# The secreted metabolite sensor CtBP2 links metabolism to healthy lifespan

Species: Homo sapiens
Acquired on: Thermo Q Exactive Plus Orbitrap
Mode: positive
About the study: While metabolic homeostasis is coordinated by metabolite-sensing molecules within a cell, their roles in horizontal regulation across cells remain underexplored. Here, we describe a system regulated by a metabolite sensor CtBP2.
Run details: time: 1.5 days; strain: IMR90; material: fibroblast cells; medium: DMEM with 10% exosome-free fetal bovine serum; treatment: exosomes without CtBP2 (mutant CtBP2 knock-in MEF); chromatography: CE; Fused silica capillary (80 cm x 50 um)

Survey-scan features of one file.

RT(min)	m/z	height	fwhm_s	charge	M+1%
17.90	183.115	1.7e5	5	-	-
17.90	365.085	1.6e5	4	-	-
17.91	85.028	5.4e5	4	-	-
17.91	61.028	2.1e5	4	-	-
17.91	183.113	1.5e5	4	-	-
17.93	183.090	6.1e5	14	1	12
17.93	183.093	2.0e5	6	-	-
17.93	365.183	1.6e5	16	-	-
17.94	148.068	2.4e5	6	-	-
17.95	183.091	2.3e5	15	-	-
17.95	183.082	8.3e5	12	-	-
17.96	166.079	6.7e5	7	-	-
17.97	111.044	1.1e6	8	-	-
17.97	183.083	7.3e5	2	-	-
17.97	83.049	6.8e5	3	-	-
17.97	85.028	4.5e5	5	-	-
17.97	368.172	3.2e5	20	-	-
17.98	61.028	1.6e5	3	-	-
18.01	65.060	5.0e5	5	-	-
18.01	183.115	1.6e5	4	-	-
18.01	69.033	4.3e5	3	1	3
18.03	220.118	3.9e6	5	1	8
18.03	200.113	1.9e6	6	1	6
18.03	392.124	3.5e5	7	-	-
18.04	221.042	1.6e6	7	-	-
18.04	387.146	8.8e5	5	1	14
18.04	376.149	3.3e5	4	2	41
18.04	205.068	2.8e5	9	1	7
18.04	285.110	2.5e5	5	2	21
18.04	192.086	1.6e5	2	-	-
18.04	384.138	1.6e5	5	2	33
18.05	65.060	5.4e5	4	1	3
18.08	132.077	2.8e5	5	-	-
18.08	301.085	2.4e5	7	2	21
18.09	210.046	1.5e5	5	2	15
18.13	132.077	2.8e5	2	-	-
18.25	183.086	1.4e6	4	-	-
18.25	150.969	1.8e5	12	1	2
18.37	132.077	2.7e5	6	-	-
18.39	181.070	2.3e5	3	-	-
18.39	132.065	2.2e5	3	1	5
18.40	91.039	3.8e5	5	1	3
18.42	325.021	1.8e5	6	1	8
18.42	234.990	1.8e5	7	1	8
18.44	132.077	2.8e5	8	-	-
18.45	113.021	2.3e5	3	-	-
18.47	91.039	2.8e5	3	-	-
18.49	91.039	3.5e5	7	-	-
18.52	132.077	2.9e5	5	-	-
18.59	132.077	2.9e5	2	-	-
18.64	132.077	3.0e5	3	-	-
18.70	132.077	3.1e5	7	-	-
18.72	148.060	3.3e5	4	-	-
18.72	150.969	3.0e5	2	1	2
18.84	132.077	3.3e5	9	-	-
18.99	132.077	4.9e5	4	-	-
19.08	135.029	1.6e5	4	1	4
19.10	132.077	5.8e5	6	-	-
19.10	89.023	2.0e5	3	-	-
19.11	322.076	2.4e6	10	1	12
19.15	130.050	2.2e5	2	-	-
19.15	89.023	2.1e5	4	1	3
19.16	132.077	6.9e5	4	-	-
19.18	130.050	5.4e5	2	-	-
19.20	130.050	1.1e6	3	-	-
19.20	132.077	6.8e5	4	-	-
19.22	259.092	3.6e5	3	-	-
19.28	259.092	9.2e5	3	-	-
19.29	130.050	3.3e6	5	1	6
19.30	132.077	6.0e5	9	-	-
19.31	259.092	9.9e5	2	1	10
19.35	130.050	3.2e6	7	-	-
19.36	130.050	2.1e6	3	-	-
19.40	130.050	1.0e6	2	-	-
19.48	183.086	3.5e5	20	-	-
19.57	132.077	4.2e5	5	-	-
19.59	132.077	4.8e5	4	-	-
19.68	132.077	6.5e5	7	-	-
19.73	132.077	7.7e5	5	-	-
19.78	150.969	2.5e5	2	1	2
19.80	132.077	7.6e5	7	-	-
19.88	132.077	7.1e5	11	-	-
19.99	210.061	5.2e5	3	-	-
20.02	175.024	3.0e5	4	-	-
20.02	129.018	2.5e5	2	-	-
20.03	139.002	1.7e5	4	-	-
20.04	129.018	3.0e5	4	1	7
20.06	147.029	7.6e5	6	1	5
20.08	175.024	4.0e5	8	1	7
20.08	139.002	2.3e5	3	1	6
20.09	193.034	9.8e5	10	1	6
20.09	210.061	9.7e5	8	-	-
20.09	147.029	7.8e5	6	1	5
20.09	129.018	3.9e5	5	-	-
20.09	385.060	3.0e5	8	1	12
20.09	157.013	2.3e5	10	1	6
20.09	407.043	1.6e5	11	1	14
20.10	139.002	2.2e5	3	1	7
20.12	129.018	3.3e5	4	-	-
20.17	132.077	5.7e5	6	-	-
20.18	132.077	5.8e5	2	-	-
20.25	132.077	6.0e5	5	-	-
20.32	132.077	6.4e5	6	-	-
20.37	132.077	6.2e5	2	-	-
20.37	132.077	6.9e5	6	-	-
20.41	310.113	3.3e5	17	1	12
20.50	132.077	7.4e5	5	-	-
20.53	132.077	8.1e5	6	-	-
20.60	183.086	2.3e5	5	-	-
20.62	132.077	8.3e5	5	-	-
20.67	132.077	8.5e5	2	-	-
20.69	132.077	8.7e5	5	-	-
20.74	132.077	8.5e5	2	1	4
20.78	132.077	8.4e5	3	-	-
20.81	132.077	8.3e5	4	-	-
20.83	212.043	5.7e5	3	-	-
20.88	212.043	1.3e6	3	-	-
20.91	132.077	6.3e5	6	-	-
20.97	212.043	2.6e6	6	1	4
20.97	423.079	2.4e5	9	1	8
21.18	150.969	2.3e5	11	1	2
21.82	150.969	2.0e5	10	-	-
21.84	183.086	1.9e5	5	-	-
21.95	150.969	2.0e5	6	-	-
